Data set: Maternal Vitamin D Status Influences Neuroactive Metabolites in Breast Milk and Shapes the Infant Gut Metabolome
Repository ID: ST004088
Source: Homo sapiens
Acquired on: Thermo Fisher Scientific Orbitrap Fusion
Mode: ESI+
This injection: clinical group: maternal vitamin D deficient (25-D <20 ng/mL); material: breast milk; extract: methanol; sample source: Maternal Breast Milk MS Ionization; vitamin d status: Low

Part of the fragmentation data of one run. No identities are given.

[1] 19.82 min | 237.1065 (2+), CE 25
72.248:24
80.182:23
87.613:23
87.648:27
156.839:27
172.978:100
173.546:91
195.088:55
195.995:34
202.078:71
213.922:28
225.101:35
264.997:25
357.329:31
394.862:34

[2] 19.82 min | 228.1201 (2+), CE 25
73.945:3
90.948:5
91.956:11
96.961:6
113.964:5
114.971:44
118.943:5
119.950:6
119.975:6
128.951:8
135.945:13
136.953:3
141.959:6
142.967:3
145.930:4
153.956:5
163.940:100
163.965:3
181.951:32
186.956:69
187.959:3
202.078:4
204.967:6
207.607:15
208.108:5
216.612:56
217.114:16
228.120:7

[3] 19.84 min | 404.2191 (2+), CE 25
173.548:3
202.078:3
302.186:5
363.124:3
376.260:100
377.263:14
404.221:22
430.180:4
432.179:79
433.183:13
434.175:20
450.189:4
473.205:10

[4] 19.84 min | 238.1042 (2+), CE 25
86.579:42
87.428:35
97.939:28
113.957:35
133.086:50
150.904:39
150.928:40
150.935:75
150.941:47
172.977:71
173.549:39
197.963:33
199.459:32
200.062:35
202.078:100
275.994:32
295.899:32
298.525:35
322.452:32
371.804:32
417.578:38
425.155:35

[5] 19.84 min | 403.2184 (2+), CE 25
129.018:2
173.543:4
173.550:2
200.292:2
202.078:5
218.160:2
222.212:2
293.184:2
302.186:10
358.249:5
363.124:4
374.245:5
376.259:82
380.176:2
403.219:100
430.179:6
431.185:4
432.179:75
434.174:4
447.183:5
448.188:6
450.189:3
473.206:10
489.382:2
513.525:2
523.054:2
674.534:2

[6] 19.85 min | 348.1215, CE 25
153.003:19
171.014:25
202.078:34
221.102:12
239.113:24
284.176:13
289.201:19
295.682:29
307.212:38
308.844:13
337.250:13
348.122:100

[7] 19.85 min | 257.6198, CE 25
57.070:100
58.073:7
126.101:3
145.093:3
150.883:3
159.043:3
192.156:3
198.068:3
202.078:8
216.095:15
225.100:42
226.098:5
236.106:8

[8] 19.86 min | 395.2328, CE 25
303.189:2
376.259:33
377.263:100
378.265:27
395.233:5

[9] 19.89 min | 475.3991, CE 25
89.060:4
100.112:13
133.086:5
155.019:9
171.014:77
172.014:4
194.030:9
202.078:10
223.118:7
239.113:34
246.136:3
262.129:5
376.260:14
377.263:4
380.769:4
391.307:16
392.308:4
407.301:6
429.173:8
430.180:7
431.187:24
434.175:7
447.182:51
448.186:15
449.198:4
459.281:5
470.199:14
475.400:100

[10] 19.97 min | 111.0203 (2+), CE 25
69.045:9
72.937:5
77.999:28
79.498:3
87.004:100
87.506:8
88.004:75
88.503:7
88.506:4
89.507:11
90.507:6
90.948:6
96.009:5
97.010:25
98.512:22
99.512:28
100.011:3
108.518:3
108.958:3
111.020:4
113.964:64
115.964:32
116.972:8
131.974:24
133.975:16
138.980:3
173.545:3
202.078:5

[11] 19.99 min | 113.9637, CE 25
51.969:45
68.049:63
69.070:83
71.029:79
78.885:43
79.054:80
80.035:100
86.060:96
91.057:55
96.081:84
99.006:59

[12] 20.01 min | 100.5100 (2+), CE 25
55.054:9
59.049:2
60.044:100
83.086:8
150.933:3
173.546:2

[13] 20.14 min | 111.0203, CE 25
57.935:4
69.045:22
72.937:13
87.004:100
88.004:13
90.948:17
96.009:48
97.010:96
99.014:6
100.011:8
106.015:24
108.958:11
111.020:37

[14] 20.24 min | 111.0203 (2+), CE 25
69.045:19
72.937:7
87.004:97
88.004:7
88.503:10
90.948:8
96.009:50
97.009:98
97.511:7
98.512:100
99.013:11
99.512:21
100.011:10
106.015:15
108.517:63
108.959:6
109.019:6
111.020:25
113.964:69
115.964:38
116.972:14
131.533:5
131.974:64
133.975:23
154.990:24
156.991:9
173.544:6
202.078:8

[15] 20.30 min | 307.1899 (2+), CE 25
102.343:27
107.506:38
120.088:31
124.656:31
150.917:32
150.930:29
150.936:49
153.003:44
159.099:43
169.280:31
171.014:69
173.548:39
191.618:33
198.604:37
202.078:100
239.113:59
255.352:36
287.929:34
289.217:38
373.627:29
391.816:31
479.710:31
609.459:34

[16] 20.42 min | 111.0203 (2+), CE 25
69.045:15
72.937:4
77.999:31
87.004:100
87.506:7
88.004:91
88.503:15
88.506:4
89.507:14
90.948:7
96.010:3
97.009:28
98.512:29
99.512:32
100.011:3
108.518:3
108.958:3
111.020:3
113.964:72
115.964:35
116.972:6
131.974:28
133.975:20
138.980:4
150.934:4
154.990:6
173.542:3
202.078:6

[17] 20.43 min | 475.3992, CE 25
69.998:3
131.119:3
133.086:4
137.009:4
137.119:3
153.003:21
154.004:3
155.019:16
171.014:79
172.013:6
189.147:3
202.078:8
209.894:4
221.102:9
223.118:7
239.113:20
269.207:3
335.259:6
391.306:14
407.306:3
441.829:3
457.389:19
475.400:100

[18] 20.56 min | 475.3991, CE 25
88.955:3
89.060:7
93.858:3
143.962:3
153.003:25
155.019:19
171.014:100
172.013:7
176.783:3
200.006:4
202.078:10
221.102:19
223.118:10
239.113:33
347.041:3
374.154:4
391.307:19
407.302:5
435.191:4
457.390:5
475.400:45

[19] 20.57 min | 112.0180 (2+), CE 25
58.723:5
60.350:5
66.273:6
68.577:5
78.999:6
79.498:11
88.004:89
88.503:23
88.506:7
89.002:100
97.010:38
98.007:23
98.819:6
99.512:60
100.510:36
108.180:5
115.964:59
116.962:10
116.972:13
117.959:40
118.967:9
133.975:20
135.970:15
138.980:9
173.543:13
173.551:9
202.078:15
222.092:5

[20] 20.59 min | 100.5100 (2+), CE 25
55.054:9
60.044:100
83.085:8

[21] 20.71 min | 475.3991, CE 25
114.039:3
117.959:3
137.009:6
150.935:2
150.936:2
153.003:31
155.019:17
171.014:100
194.030:4
200.174:3
202.078:8
221.103:13
223.118:9
239.113:25
354.226:3
391.306:15
392.307:4
402.793:3
407.302:5
433.296:3
457.389:16
458.391:5
459.281:4
475.400:97

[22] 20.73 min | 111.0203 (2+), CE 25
69.045:20
72.937:3
75.496:3
77.999:27
87.004:100
88.004:96
88.503:14
89.507:15
90.507:3
90.948:9
91.006:3
96.009:7
97.009:29
98.512:33
99.512:40
108.517:4
111.020:4
113.964:73
115.964:45
116.962:5
116.972:12
131.974:30
133.974:14
138.980:5
154.254:3
154.990:4
173.548:4
202.078:6

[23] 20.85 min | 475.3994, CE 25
88.882:2
118.951:2
131.045:2
133.086:3
152.147:2
153.003:4
155.019:17
171.014:100
172.014:7
178.035:5
194.030:17
202.078:7
223.118:8
239.113:32
240.114:4
246.135:3
262.129:5
321.940:2
350.337:2
391.306:12
392.309:4
395.488:2
407.302:5
457.385:2
459.282:4
475.400:99

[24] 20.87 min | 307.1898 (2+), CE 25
82.180:23
88.160:23
91.783:23
135.117:24
136.893:23
150.898:25
150.928:25
150.942:25
171.014:100
202.078:78
221.102:30
239.112:57
341.473:29
568.828:27

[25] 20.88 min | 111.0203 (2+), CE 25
69.045:30
72.937:6
87.004:76
87.506:6
88.004:19
88.503:14
89.507:5
90.948:9
96.009:50
97.010:100
98.512:97
99.512:37
100.011:10
106.015:25
108.518:61
108.958:6
111.020:36
113.964:65
115.964:47
116.972:16
131.534:9
131.974:63
133.975:22
138.980:6
154.990:22
156.991:13
173.548:11
202.078:8

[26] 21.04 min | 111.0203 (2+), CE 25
69.045:34
87.004:79
88.004:11
88.503:13
90.948:7
96.009:45
97.009:100
97.508:11
97.511:8
98.512:90
99.014:10
99.512:46
100.011:12
106.015:31
108.518:66
108.958:6
111.020:32
113.964:62
115.964:43
116.972:18
131.533:7
131.974:62
133.975:28
139.988:8
154.990:27
156.991:13
173.546:19
202.078:9

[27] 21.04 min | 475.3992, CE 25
74.061:3
83.905:3
119.865:3
137.008:5
150.933:3
150.939:5
153.003:32
155.019:21
171.014:100
172.013:6
194.029:4
202.078:8
221.102:17
223.118:11
239.113:33
243.769:4
329.994:3
391.306:18
392.307:6
453.485:4
457.388:11
459.283:4
475.400:88

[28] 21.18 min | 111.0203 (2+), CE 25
69.045:24
72.937:3
77.999:25
78.999:5
79.498:5
87.004:92
88.004:100
88.503:13
88.506:5
89.507:13
89.510:4
90.507:6
90.948:6
96.009:7
97.009:31
98.512:25
99.512:41
100.011:4
111.020:5
113.964:62
115.964:42
116.972:12
131.974:25
133.975:17
138.980:4
150.942:3
154.990:5
202.078:6

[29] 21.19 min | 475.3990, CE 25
85.053:3
89.060:4
124.153:3
153.003:31
155.019:20
171.014:100
172.013:6
194.030:5
202.078:8
206.220:3
221.103:14
223.118:8
229.001:3
239.113:35
240.114:4
273.242:3
370.986:3
391.307:23
392.309:5
407.302:4
457.391:9
463.510:3
475.401:38

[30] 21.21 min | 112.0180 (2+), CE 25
61.104:4
78.999:8
79.498:6
81.579:4
88.004:100
88.503:26
88.506:7
88.955:4
89.002:86
90.507:5
91.505:4
97.010:24
98.007:20
99.512:40
100.014:5
100.510:39
115.964:46
116.962:8
116.972:13
117.959:31
118.967:8
132.768:5
133.975:21
135.970:11
138.980:6
162.946:4
173.543:7
202.078:12

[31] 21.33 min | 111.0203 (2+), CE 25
69.045:35
87.004:81
87.506:5
88.004:11
88.503:16
90.948:8
96.009:46
97.009:100
98.512:93
99.512:38
100.011:17
106.015:26
107.517:5
108.518:65
108.958:6
111.020:34
113.964:62
115.964:41
116.972:17
131.534:6
131.974:61
133.975:26
138.980:6
139.988:8
154.990:25
156.991:19
173.548:9
202.078:9

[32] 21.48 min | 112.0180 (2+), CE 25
61.400:4
76.496:4
79.997:5
88.004:100
88.503:26
88.506:8
89.002:49
97.010:19
98.007:25
99.512:30
100.011:6
100.510:25
115.964:40
116.972:9
117.959:26
118.967:7
133.975:15
135.970:10
146.189:4
146.296:4
150.937:5
153.726:4
167.864:4
178.219:4
181.283:4
191.027:4
202.078:11
223.729:4

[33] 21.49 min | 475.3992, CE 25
88.960:2
133.086:4
143.817:2
150.931:3
150.937:4
153.003:36
155.019:18
171.014:100
172.014:5
194.030:4
202.078:6
221.102:19
223.118:9
239.113:33
240.116:4
334.824:2
391.306:18
392.308:4
407.302:5
428.936:2
433.301:2
457.390:8
458.391:3
475.400:46

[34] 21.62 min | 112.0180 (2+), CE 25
88.503:26
89.002:9
97.010:100
97.508:8
97.512:8
98.007:66
99.512:34
100.011:21
100.510:27
106.015:28
107.013:15
108.517:69
109.515:42
112.018:20
115.964:47
116.972:20
117.959:29
118.967:9
131.533:7
133.975:31
134.972:8
135.970:15
156.991:15
158.986:8
173.542:11
173.550:12
199.188:7
202.078:16

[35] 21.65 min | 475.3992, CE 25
89.060:2
99.925:2
133.086:3
137.008:4
150.933:2
150.949:2
153.003:22
155.019:14
171.014:74
172.014:6
194.030:3
202.078:4
221.102:13
222.103:2
223.118:8
231.921:2
239.113:25
240.114:2
389.291:2
391.306:17
392.308:3
407.301:4
408.303:2
457.389:18
458.391:6
459.279:2
471.129:2
475.400:100

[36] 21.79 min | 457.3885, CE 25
88.076:45
150.918:32
150.939:38
150.948:29
171.014:38
202.078:100
230.002:35
250.119:32
280.298:34
309.283:33
352.918:37
353.880:39

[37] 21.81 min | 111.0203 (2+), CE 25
69.045:34
87.004:54
88.004:10
88.503:11
90.507:7
90.948:6
96.009:30
97.010:100
98.512:54
99.013:6
99.512:37
100.011:11
106.015:29
108.518:75
111.020:41
113.964:53
115.964:46
116.962:5
116.972:14
131.974:37
133.975:28
138.980:8
139.988:10
154.990:17
156.991:15
173.545:14
202.078:10
222.172:5

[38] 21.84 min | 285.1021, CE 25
57.979:32
63.893:33
81.070:36
133.085:40
149.024:43
160.986:41
202.078:100
244.012:93
249.185:53
262.736:35

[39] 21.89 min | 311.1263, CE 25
98.961:6
116.972:46
116.984:9
128.001:9
131.000:6
139.988:6
140.000:16
158.995:27
171.990:9
173.011:26
174.990:24
177.005:21
187.026:11
189.006:12
202.078:12
209.117:12
229.073:10
237.112:10
247.084:8
265.095:19
270.100:46
271.103:8
275.200:7
288.111:97
289.114:10
293.211:100
294.214:8
311.127:9

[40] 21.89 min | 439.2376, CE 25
80.061:26
129.055:32
134.090:24
150.937:26
170.003:46
184.019:42
188.013:24
202.078:78
202.818:24
226.065:100
227.068:39
359.033:29
393.410:26
416.222:27

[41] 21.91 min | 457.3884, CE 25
88.076:88
97.890:27
99.946:29
117.091:30
202.078:100
251.078:31
264.237:27

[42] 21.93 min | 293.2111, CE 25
101.060:6
130.085:3
143.865:3
150.934:3
202.078:10
204.002:3
245.297:3
247.812:3
275.199:3
293.211:100

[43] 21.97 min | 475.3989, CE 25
89.060:2
133.086:2
153.003:4
155.019:12
171.014:89
172.014:5
178.035:3
194.030:17
202.078:4
223.118:7
239.113:36
240.115:5
262.129:7
391.306:12
392.309:2
407.300:6
414.322:2
457.389:4
475.400:100

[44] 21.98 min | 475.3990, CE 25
81.927:3
89.060:7
99.027:3
133.086:5
153.003:29
154.003:6
155.019:19
171.014:100
172.014:18
173.011:9
177.112:3
194.030:4
202.078:8
221.102:13
223.118:7
224.119:4
239.113:30
240.114:8
251.966:3
391.307:13
391.333:3
392.309:10
425.311:3
457.389:10
458.393:13
459.281:6
475.401:57

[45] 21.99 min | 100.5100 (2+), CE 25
55.054:8
59.049:2
59.060:2
60.044:100
83.086:6

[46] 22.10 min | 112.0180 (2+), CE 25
78.999:6
88.004:100
88.503:26
88.506:8
89.002:73
91.006:6
91.505:13
94.323:5
94.702:5
94.940:5
97.009:31
97.979:5
98.007:23
98.422:6
99.512:50
100.011:10
100.510:35
104.917:5
115.964:53
116.962:7
116.972:15
117.959:23
133.975:14
135.970:13
138.980:6
150.933:6
173.544:9
202.078:14

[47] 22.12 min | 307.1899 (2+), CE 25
81.431:34
90.182:38
109.572:32
110.824:41
116.232:37
133.152:43
150.937:40
150.948:33
171.014:78
173.544:39
195.722:38
199.659:32
201.423:40
202.078:100
231.579:43
246.505:36
412.371:36
537.364:36

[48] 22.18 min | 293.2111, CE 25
63.962:3
74.087:3
101.060:8
140.116:3
202.078:9
206.231:4
293.211:100

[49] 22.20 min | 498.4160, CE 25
153.003:3
155.019:13
171.014:89
172.014:4
178.035:3
184.073:7
185.077:2
194.030:16
223.118:5
239.113:29
240.114:3
262.129:5
391.306:13
392.308:2
407.301:4
414.321:3
457.390:4
475.400:100
476.402:29
498.416:3

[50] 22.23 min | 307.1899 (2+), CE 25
79.385:25
80.782:25
106.713:26
138.421:27
159.870:26
166.539:24
171.014:100
173.547:51
202.078:73
239.113:49
307.191:25
409.313:26
523.556:29

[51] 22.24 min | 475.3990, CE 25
126.094:2
133.086:3
150.930:3
150.936:4
153.003:30
154.003:4
155.019:19
171.014:100
172.014:17
173.011:7
179.034:3
194.030:4
202.078:7
204.921:2
221.102:12
222.104:4
223.118:9
231.838:2
239.113:24
240.114:6
241.109:3
391.305:12
392.309:6
457.389:10
458.391:11
459.279:3
459.391:3
475.400:70
